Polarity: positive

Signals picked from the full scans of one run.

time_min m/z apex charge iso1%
2.42 1033.316 4.2e4 - -
2.42 1031.073 4.0e4 - -
2.42 1017.954 3.7e4 - -
2.42 1021.680 2.2e4 - -
2.43 1023.863 5.9e4 - -
2.43 1028.519 4.8e4 3 109
2.43 1020.612 4.3e4 - -
2.43 1006.965 4.1e4 - -
2.45 1018.579 6.9e4 - -
2.45 1000.924 5.7e4 - -
2.45 1034.922 4.6e4 - -
2.45 1018.789 3.9e4 - -
2.45 1020.967 3.3e4 - -
2.46 1004.802 6.7e4 - -
2.46 1018.972 5.3e4 - -
2.46 1023.989 4.6e4 - -
2.46 1008.971 4.4e4 - -
2.46 1001.540 4.2e4 - -
2.46 1005.638 3.6e4 - -
2.47 1027.517 6.0e4 - -
2.48 1037.515 6.9e4 - -
2.48 1026.338 6.7e4 - -
2.48 1016.852 6.6e4 - -
2.48 1025.721 6.3e4 1 70
2.48 1013.973 5.8e4 - -
2.48 1016.953 5.6e4 - -
2.48 1006.537 5.3e4 - -
2.48 1001.205 5.2e4 - -
2.48 1029.362 4.6e4 - -
2.49 1046.873 6.4e4 - -
2.49 1035.391 6.2e4 - -
2.49 1023.343 6.0e4 - -
2.49 1048.940 5.8e4 1 78
2.49 1015.935 4.4e4 - -
2.51 1025.450 6.3e4 3 189
2.51 1036.936 6.2e4 - -
2.51 1036.504 6.0e4 - -
2.51 1023.429 5.0e4 - -
2.52 1021.754 6.0e4 - -
2.52 1014.609 5.7e4 - -
